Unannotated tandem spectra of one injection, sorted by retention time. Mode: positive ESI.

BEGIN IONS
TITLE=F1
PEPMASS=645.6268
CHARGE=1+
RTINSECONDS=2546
334.2978 100
627.5395 14
628.5500 14
533.3713 9
598.6240 4
460.4529 3
335.1020 3
587.5564 3
585.6519 2
557.4088 2
629.5596 2
490.5091 2
609.5371 2
551.5068 2
613.5850 2
601.4249 2
560.2335 2
542.6079 2
541.5403 2
561.4510 2
532.6345 2
459.3774 2
583.2685 1
431.4289 1
429.3241 1
513.4980 1
534.5744 1
526.5809 1
END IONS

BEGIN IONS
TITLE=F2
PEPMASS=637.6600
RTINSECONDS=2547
326.3846 100
581.3127 49
312.3298 20
619.5392 8
582.3350 8
620.4924 4
579.3749 2
629.1662 2
525.3073 1
578.1377 1
563.5195 1
602.5408 1
552.3021 1
419.3247 1
347.2021 1
END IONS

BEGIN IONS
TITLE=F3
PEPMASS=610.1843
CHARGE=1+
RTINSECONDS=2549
355.0703 100
285.0099 40
299.0620 26
221.0845 26
239.0951 21
149.0450 19
281.0515 12
400.9850 11
418.9958 11
415.0371 10
167.0556 8
344.9764 6
225.0431 3
373.0812 2
266.9997 2
489.0578 2
268.9784 2
359.0291 1
END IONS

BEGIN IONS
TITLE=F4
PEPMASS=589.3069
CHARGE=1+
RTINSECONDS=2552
394.2366 100
395.2164 62
571.4498 9
475.4769 4
396.2808 4
383.2241 3
393.2589 2
419.3363 2
572.3072 2
382.2713 2
531.2678 2
529.5511 1
501.3134 1
459.3084 1
545.4117 1
553.5668 1
533.3960 1
END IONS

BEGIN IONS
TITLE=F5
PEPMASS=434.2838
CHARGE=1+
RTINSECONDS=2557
311.1529 100
105.0628 18
235.1017 18
233.1126 7
339.1807 6
416.3298 5
322.9116 4
417.2608 3
415.3994 2
374.3244 1
321.1296 1
END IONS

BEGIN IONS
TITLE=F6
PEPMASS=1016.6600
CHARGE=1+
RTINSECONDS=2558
1016.6737 100
530.6519 43
529.7029 39
528.6276 38
854.7488 36
692.7545 26
853.8990 19
998.6077 17
958.1187 14
691.7553 14
690.5493 13
510.5716 13
984.6609 11
929.8365 11
931.5559 10
999.5433 10
511.5885 8
980.3087 8
771.7599 8
813.5779 7
852.6134 7
953.8671 6
894.3661 6
830.1382 6
948.9836 6
900.9497 6
913.3447 6
905.6362 6
END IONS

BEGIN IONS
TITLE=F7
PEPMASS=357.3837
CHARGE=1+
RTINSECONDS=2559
312.3701 100
339.3141 77
245.2782 22
340.2836 12
321.3680 10
283.3193 7
115.1321 6
297.1407 6
299.2586 6
329.3258 5
279.2567 4
269.2484 4
265.2927 4
273.3252 4
217.1487 4
287.2496 3
296.3626 3
199.1684 3
169.2087 3
348.8596 3
295.3501 3
209.2546 3
219.2227 3
225.1948 3
227.2043 2
237.2884 2
243.3039 2
315.2018 2
END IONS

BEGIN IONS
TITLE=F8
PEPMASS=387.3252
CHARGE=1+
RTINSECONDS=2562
201.0842 100
369.2861 22
219.1481 11
173.1144 8
370.3723 6
201.9171 4
331.1408 3
243.2416 2
345.3324 2
341.2739 2
327.2244 1
247.1943 1
233.1945 1
149.1159 1
187.1562 1
261.3235 1
END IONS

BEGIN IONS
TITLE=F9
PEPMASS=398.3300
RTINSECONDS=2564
380.3544 100
352.3663 93
137.0088 77
107.0183 69
368.3922 39
134.9820 31
381.3505 26
136.0032 22
170.0469 10
342.2966 8
93.0339 8
356.2758 7
340.2404 7
286.3391 6
366.4204 6
339.1857 5
119.0739 5
354.3616 5
337.8478 5
370.4174 4
367.3228 4
323.3330 4
123.0312 3
109.0512 3
108.0427 3
362.3322 3
85.0990 3
364.4137 3
END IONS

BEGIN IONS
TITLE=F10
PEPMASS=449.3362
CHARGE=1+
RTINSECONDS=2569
431.4558 100
413.4496 14
393.2897 11
432.3854 11
391.3724 9
389.4035 6
403.3647 5
123.0355 5
417.3682 5
365.2004 5
433.1672 4
375.3845 4
165.1169 4
183.1551 3
221.2271 3
195.1475 3
323.3061 3
217.0958 3
421.4922 3
164.1370 2
307.3175 2
414.7147 2
109.0946 2
405.1890 2
347.2004 2
151.1458 2
407.4960 2
309.2242 2
END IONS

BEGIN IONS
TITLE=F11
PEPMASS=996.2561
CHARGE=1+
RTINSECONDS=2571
622.2853 100
640.2594 13
510.6175 11
340.0014 7
979.4830 4
834.7517 4
978.7308 4
492.5258 2
621.0389 2
594.3403 1
977.7649 1
672.6543 1
604.4075 1
623.4275 1
END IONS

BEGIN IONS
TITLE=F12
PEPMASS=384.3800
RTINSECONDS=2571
384.3792 100
323.3310 70
366.3736 19
338.3776 18
328.3580 13
103.0753 6
298.3104 5
109.1011 3
97.1012 3
95.0858 3
155.1181 2
123.1168 2
114.0556 2
273.2326 2
111.1175 1
247.9682 1
111.0192 1
266.2885 1
324.3572 1
122.0055 1
277.8531 1
91.9564 1
END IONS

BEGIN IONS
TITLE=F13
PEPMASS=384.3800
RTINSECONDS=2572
323.3716 100
366.4032 97
367.3918 29
338.4088 18
324.2730 13
282.2918 10
342.4096 7
312.3834 5
175.2000 4
103.1337 4
281.3343 3
349.4229 3
325.1827 3
339.4062 3
310.2275 3
354.4386 2
267.2743 2
340.3593 2
329.2272 2
296.2451 2
368.0676 2
348.3394 2
341.3361 2
180.0556 2
263.2477 2
272.2423 2
355.3955 2
264.2407 2
END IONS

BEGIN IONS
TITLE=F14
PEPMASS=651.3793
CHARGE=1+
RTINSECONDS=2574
539.2558 100
595.3184 53
184.0735 16
651.3817 12
483.1934 11
185.0771 3
511.2246 1
END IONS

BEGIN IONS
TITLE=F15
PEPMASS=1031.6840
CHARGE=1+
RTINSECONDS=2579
995.8777 100
1014.0604 89
809.9454 83
1014.8688 82
706.3794 70
1013.3807 69
927.7985 66
722.5330 63
1015.7975 59
955.5682 59
945.8027 55
971.6774 49
931.4872 49
571.6152 49
946.8058 48
789.7020 48
972.7809 47
851.7930 42
736.6437 40
699.7599 39
691.7089 39
930.6477 38
745.4735 38
870.8807 38
869.9116 37
857.5953 36
828.9982 35
652.2675 35
END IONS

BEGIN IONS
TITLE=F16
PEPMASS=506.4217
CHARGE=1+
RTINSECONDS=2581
488.4445 100
438.3557 66
460.4298 43
489.4025 24
300.3700 23
394.2925 20
446.3971 13
470.4612 10
478.4688 10
447.3358 9
450.4261 8
282.2529 7
448.3924 7
474.5186 7
348.2681 7
366.3516 5
222.1439 5
497.7652 4
462.4826 4
449.2037 4
386.3804 4
402.3768 4
490.2915 4
336.3434 4
471.3603 4
358.3512 3
195.2314 3
184.0872 3
END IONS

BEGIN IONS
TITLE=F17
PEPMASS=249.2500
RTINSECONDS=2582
132.1237 100
231.1789 11
132.8836 4
193.2166 2
221.1123 2
232.1696 1
203.1727 1
149.1454 1
END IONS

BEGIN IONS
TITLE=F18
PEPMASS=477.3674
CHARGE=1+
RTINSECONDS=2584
459.4233 100
460.4219 30
441.5237 15
417.4275 10
431.4086 8
421.4159 8
392.2137 8
275.2834 6
469.2329 6
403.3433 6
399.4522 5
446.7223 5
434.3027 5
239.2176 4
211.0700 4
432.7564 4
354.2903 4
151.1987 4
123.0669 4
373.4193 4
291.2601 4
366.3517 4
420.3257 4
178.9999 3
379.3740 3
244.2159 3
223.0580 3
445.3603 3
END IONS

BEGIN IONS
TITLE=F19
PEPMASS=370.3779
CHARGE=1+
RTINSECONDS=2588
352.3576 100
195.0361 7
342.3711 5
128.1073 4
340.3547 4
102.0911 4
114.0912 3
201.9608 3
310.3109 3
142.1220 3
106.9093 2
360.3587 2
END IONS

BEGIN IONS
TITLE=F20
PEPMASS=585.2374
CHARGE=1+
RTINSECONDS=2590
569.2787 100
568.6089 43
212.2165 15
340.0301 13
567.4675 12
211.1422 9
341.0559 6
527.4963 3
525.4567 3
529.4250 2
526.4724 2
550.3712 2
543.4371 2
371.2132 2
476.4434 1
540.6230 1
499.4445 1
530.5262 1
510.4846 1
484.3836 1
501.3764 1
468.5732 1
566.2983 1
384.2315 1
554.4636 1
473.4001 1
453.0038 1
538.2655 1
END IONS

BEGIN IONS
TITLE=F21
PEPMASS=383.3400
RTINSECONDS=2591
365.3270 100
281.2628 44
355.4159 28
341.3441 23
299.2348 17
323.3104 15
271.3233 9
327.2066 8
337.3380 7
366.1971 7
311.3754 7
354.4325 6
153.1894 6
170.2003 5
324.2598 5
309.1831 5
155.1163 5
247.2951 5
325.3439 5
137.1111 5
END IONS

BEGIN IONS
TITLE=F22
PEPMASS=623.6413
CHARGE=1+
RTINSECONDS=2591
312.3500 100
605.5363 24
567.3597 19
606.6595 14
511.3887 5
565.6469 5
568.4636 3
549.5305 3
313.1083 3
491.3664 3
587.7678 3
419.9306 3
579.4866 2
566.4679 2
560.5110 2
564.2523 2
563.2565 2
615.3312 2
327.2436 2
577.3645 2
539.3046 2
517.2916 2
451.3754 2
525.5903 2
379.3040 2
581.5281 2
493.3945 2
195.1863 2
END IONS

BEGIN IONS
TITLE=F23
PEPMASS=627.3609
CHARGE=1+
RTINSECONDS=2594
505.3351 100
429.2896 36
221.1228 16
325.3309 16
309.1983 10
609.5050 7
297.2872 6
549.4626 6
167.1580 5
193.0701 5
610.4219 5
311.3321 4
503.8743 4
427.4126 4
351.2745 4
207.2046 3
323.3000 2
567.1847 2
233.2788 2
339.3650 2
401.2779 2
569.6341 2
571.5828 1
429.9633 1
235.2950 1
542.5185 1
506.1515 1
523.4818 1
END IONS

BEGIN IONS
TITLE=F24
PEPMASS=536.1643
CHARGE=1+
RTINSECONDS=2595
299.0618 100
281.0512 48
149.0449 46
415.0365 43
344.9762 20
167.0554 19
359.0284 15
223.0634 10
221.0842 9
239.0948 7
341.0182 6
95.0856 3
476.8708 3
417.8579 3
326.9660 3
109.1012 3
225.0425 3
355.0706 2
97.1011 2
503.1087 2
123.1167 2
121.1013 2
135.1171 2
147.0656 1
117.0699 1
297.0823 1
137.1324 1
283.0279 1
END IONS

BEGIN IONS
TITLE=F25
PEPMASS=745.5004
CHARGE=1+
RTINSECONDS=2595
184.0732 100
185.0768 12
117.0698 12
463.2173 10
120.9661 7
604.5335 6
341.2969 4
339.2900 3
178.0832 3
651.4326 3
605.1918 3
330.4039 2
391.3600 2
183.1447 2
208.1383 2
213.2722 2
158.9392 2
369.1406 2
END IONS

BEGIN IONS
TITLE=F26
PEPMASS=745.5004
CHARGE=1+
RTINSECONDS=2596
604.6056 100
727.6368 85
184.0494 37
461.3822 31
406.3026 23
660.2770 22
728.7062 22
685.4576 20
647.8246 17
460.3947 17
405.3248 15
726.5933 12
687.6010 11
239.1994 10
625.4108 10
671.7998 10
407.3142 9
587.7312 8
309.2780 8
459.3003 8
603.7096 8
686.5406 8
699.6028 7
322.1313 7
544.0000 7
709.8955 7
425.2577 7
667.5402 7
END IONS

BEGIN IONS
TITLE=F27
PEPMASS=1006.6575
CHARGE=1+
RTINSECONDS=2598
765.3300 100
821.5848 69
820.9747 41
709.3110 28
599.4416 8
822.7427 6
803.5071 6
711.6102 6
877.6415 4
653.4583 4
731.6400 4
675.6441 4
747.6129 4
933.6342 3
766.1893 3
655.6248 3
988.4760 3
763.8369 2
652.1750 2
543.4196 2
824.8115 2
722.5741 2
691.1669 2
859.7180 2
520.6007 2
946.6962 1
769.3485 1
899.7566 1
END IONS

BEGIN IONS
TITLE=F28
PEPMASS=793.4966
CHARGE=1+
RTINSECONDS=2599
457.2437 100
483.2728 17
775.5775 12
431.2539 9
359.3617 5
455.2807 4
337.2560 4
459.3075 3
458.1984 2
385.3198 1
311.3182 1
759.7212 1
END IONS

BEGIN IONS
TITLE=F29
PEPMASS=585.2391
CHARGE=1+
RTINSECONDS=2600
568.2043 100
211.1747 17
340.0784 14
566.9108 4
565.8501 1
END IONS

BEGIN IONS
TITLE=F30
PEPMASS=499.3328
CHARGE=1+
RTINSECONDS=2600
443.2708 100
499.3336 17
387.2084 13
END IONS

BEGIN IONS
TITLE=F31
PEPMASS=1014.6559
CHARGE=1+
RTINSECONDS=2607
528.5350 100
852.7070 51
690.6831 29
510.5091 14
996.7104 9
529.3826 4
300.3145 4
851.3694 3
748.5500 2
853.7004 2
789.5959 2
951.7988 2
976.5746 2
894.6194 2
997.7659 2
576.6218 2
871.4447 2
952.7695 2
866.4867 2
790.6224 2
497.4818 2
956.8049 2
874.5852 2
660.1449 2
530.3889 2
765.4368 2
989.5353 2
365.2774 2
END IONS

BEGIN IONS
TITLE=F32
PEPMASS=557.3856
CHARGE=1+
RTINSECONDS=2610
539.2989 100
540.4114 56
501.4648 36
499.3989 17
497.2356 14
513.3894 12
549.1142 12
371.3420 9
451.3085 9
309.2119 8
521.4943 8
426.6636 7
475.3867 6
372.2781 6
411.2058 6
472.5118 6
525.4301 6
427.3622 5
498.3238 5
445.3998 5
123.1017 5
495.3413 5
325.3849 5
549.8609 4
437.4834 4
529.2838 4
313.2269 4
409.3957 4
END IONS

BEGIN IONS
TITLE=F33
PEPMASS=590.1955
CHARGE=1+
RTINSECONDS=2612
590.1951 100
394.1913 21
311.2579 16
395.1931 13
106.9102 6
165.0918 6
133.0855 6
319.2406 5
188.0148 5
329.2680 5
452.8850 5
287.1061 5
252.7935 5
202.0715 5
219.9912 5
339.3477 5
308.1674 4
322.2666 4
409.0430 4
112.9697 4
END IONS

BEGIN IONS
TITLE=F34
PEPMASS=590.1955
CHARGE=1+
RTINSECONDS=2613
573.4417 100
280.1813 44
572.5349 39
571.8762 13
532.4886 12
395.3104 11
311.3556 10
530.4308 8
394.3380 8
529.5573 7
278.2707 6
574.4879 6
531.5220 6
516.5120 5
544.4891 5
555.6332 4
472.5086 3
486.4088 3
308.3811 3
514.3328 3
547.9384 3
265.2658 3
335.3941 3
431.4948 3
264.1739 3
515.6519 3
296.3152 2
336.2191 2
END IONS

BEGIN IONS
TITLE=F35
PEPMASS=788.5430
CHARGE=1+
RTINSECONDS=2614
603.6047 100
433.2503 74
463.3005 41
184.0560 26
771.6543 7
435.2598 6
770.6694 6
451.2998 5
481.3420 3
461.4156 2
185.1631 2
524.5621 2
604.3992 2
728.5687 1
434.1783 1
END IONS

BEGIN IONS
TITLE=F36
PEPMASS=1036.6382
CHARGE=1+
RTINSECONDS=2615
874.7258 100
875.7457 62
527.2587 4
1018.5483 4
END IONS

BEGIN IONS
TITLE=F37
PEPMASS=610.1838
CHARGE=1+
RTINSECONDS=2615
355.0703 100
285.0100 40
299.0621 28
221.0845 26
239.0951 21
149.0450 20
281.0514 13
400.9853 12
418.9960 10
415.0370 10
167.0556 8
344.9766 8
266.9986 3
225.0429 3
268.9777 1
359.0300 1
373.0797 1
489.0555 1
339.0410 1
END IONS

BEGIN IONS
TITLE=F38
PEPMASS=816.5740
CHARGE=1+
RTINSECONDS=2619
631.6211 100
462.2492 14
798.6295 11
461.2243 11
799.7035 6
463.3031 4
337.3546 4
184.0594 4
731.6665 4
488.2718 3
630.7068 3
487.3143 2
757.8246 2
782.7114 2
435.2051 2
436.2227 2
756.7274 2
480.3272 1
459.1270 1
479.2741 1
END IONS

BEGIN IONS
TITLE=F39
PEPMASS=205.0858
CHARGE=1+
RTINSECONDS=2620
135.1168 100
188.1644 97
149.1324 88
121.1011 70
190.0778 63
163.1123 61
159.1165 51
163.1478 47
203.0862 44
187.1119 34
109.0998 33
92.9340 31
END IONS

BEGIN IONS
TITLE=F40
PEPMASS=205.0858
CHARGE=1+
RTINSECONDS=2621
149.0792 100
187.2110 62
188.2009 23
145.1664 11
170.2132 5
147.0773 4
195.1903 4
105.0243 3
179.9191 2
144.1858 2
163.9852 2
112.9027 2
END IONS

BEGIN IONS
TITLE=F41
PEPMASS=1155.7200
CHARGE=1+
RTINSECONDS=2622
833.5481 100
539.3093 58
1083.3015 51
992.6725 43
1098.5043 36
692.4695 35
1012.4332 35
845.2760 35
737.4901 33
1070.8751 32
521.2150 31
1035.0607 31
818.2856 31
1112.6674 30
1097.3223 29
889.4236 27
689.4479 27
1082.1399 27
863.3293 27
474.3310 26
958.1709 26
1054.8405 26
801.7683 26
1093.8943 25
901.1570 25
881.8446 25
1061.7513 22
775.6592 21
END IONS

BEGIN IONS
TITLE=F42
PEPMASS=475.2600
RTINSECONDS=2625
419.2574 100
207.0756 87
299.1565 43
313.1125 38
457.4304 30
355.2058 29
129.0305 15
341.2490 14
418.3504 7
417.3951 7
221.1433 7
456.4864 6
193.1563 6
315.1517 5
458.4165 5
207.9591 4
371.3059 4
309.3566 4
339.3536 4
357.3681 4
397.3378 3
363.3374 3
263.2597 3
420.2887 3
205.1129 3
223.2290 3
415.3614 3
429.4993 3
END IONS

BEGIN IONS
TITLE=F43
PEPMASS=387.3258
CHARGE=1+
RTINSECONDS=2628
201.1507 100
370.3609 41
369.4013 33
352.3573 28
331.2310 25
243.2088 18
219.2070 10
173.0954 10
255.1990 6
217.2484 6
202.1212 5
351.3447 5
267.3198 4
233.2498 3
313.3125 3
203.1809 3
357.3071 3
299.3227 3
247.1575 3
332.1994 3
175.2172 2
343.2904 2
303.2323 2
191.2370 2
181.1018 2
341.4082 2
261.2843 2
296.3474 2
END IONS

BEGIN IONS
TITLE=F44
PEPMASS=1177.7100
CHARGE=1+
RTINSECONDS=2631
886.6140 100
885.6114 41
884.6092 15
1133.7189 10
1177.7113 8
1159.7040 3
724.5649 2
723.5582 2
END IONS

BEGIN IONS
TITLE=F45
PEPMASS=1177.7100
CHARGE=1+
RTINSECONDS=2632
886.7407 100
885.7574 48
884.7460 15
1159.8763 6
887.5248 3
1133.9305 2
888.3597 1
END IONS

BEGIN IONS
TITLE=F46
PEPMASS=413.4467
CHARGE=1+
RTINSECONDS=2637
395.2423 100
301.2036 35
396.3616 25
353.3148 17
339.3515 13
357.3638 11
269.2224 10
313.2372 9
324.3668 8
255.1724 8
302.1955 7
367.3296 7
371.3530 7
298.3446 7
397.2886 7
245.1260 6
273.2465 6
366.4185 6
257.1784 5
325.3710 5
309.2267 5
377.4638 5
378.2697 5
354.2489 5
311.3520 4
193.2408 4
267.3093 4
355.2798 4
END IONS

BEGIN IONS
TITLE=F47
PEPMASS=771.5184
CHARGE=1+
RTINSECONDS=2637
184.0735 100
284.3318 41
599.5054 28
285.3344 21
185.0768 14
337.2716 12
588.4666 11
117.0698 8
543.4752 8
257.7982 5
328.3474 5
262.0507 5
432.2107 5
525.4617 5
173.0228 5
135.1171 5
105.0335 4
98.9847 4
120.9657 4
160.1627 4
409.6679 3
539.9989 3
369.2596 3
264.7405 3
END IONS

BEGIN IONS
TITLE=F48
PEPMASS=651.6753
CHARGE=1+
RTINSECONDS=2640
184.0734 100
539.2555 30
595.3170 23
185.0772 20
326.3407 15
186.0775 8
258.0486 4
485.8306 3
133.0482 3
221.0924 3
394.6687 3
264.9078 3
513.4543 3
124.8759 3
327.3835 3
330.9657 3
106.9112 3
END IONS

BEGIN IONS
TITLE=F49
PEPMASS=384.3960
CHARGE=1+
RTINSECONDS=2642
367.3371 100
324.3648 94
368.4377 27
339.3722 13
323.3853 9
325.2457 7
329.2910 7
255.2523 7
259.2436 6
357.4273 6
311.3065 5
189.1061 5
343.3150 5
287.3555 4
297.2979 4
217.1482 4
283.3096 4
227.2168 4
181.2097 3
237.2215 3
301.2926 3
149.1348 3
267.2939 3
269.2740 3
109.1453 2
247.1417 2
342.3736 2
135.0800 2
END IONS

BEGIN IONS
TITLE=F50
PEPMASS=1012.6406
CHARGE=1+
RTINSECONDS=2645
994.7411 100
508.5312 34
526.7560 27
953.8439 22
918.6549 21
756.7952 19
885.7684 19
832.7777 17
850.9841 16
815.7571 16
995.7871 15
766.9747 15
834.5483 15
688.7584 14
827.7198 13
799.4559 13
927.6678 12
967.4706 12
814.6567 12
722.7007 11
816.6378 10
915.8053 10
700.4220 10
780.4642 9
858.4475 9
735.5096 8
794.5507 8
593.4559 8
END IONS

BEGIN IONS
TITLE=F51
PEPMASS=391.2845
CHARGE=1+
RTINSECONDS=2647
279.1641 100
149.0051 83
113.0866 31
261.0714 22
167.0479 19
71.0995 12
149.8202 3
251.2050 2
305.2896 2
333.3117 2
289.2657 1
233.2361 1
307.3158 1
280.0988 1
355.4040 1
END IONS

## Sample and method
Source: Homo sapiens
Instrument: LTQ Orbitrap Velos
Time: 36 h
Method: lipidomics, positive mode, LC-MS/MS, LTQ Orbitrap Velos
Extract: MPLEx chloroform/methanol, lipid phase
Treatment: mock infection
Material: primary human airway epithelial cells
Study: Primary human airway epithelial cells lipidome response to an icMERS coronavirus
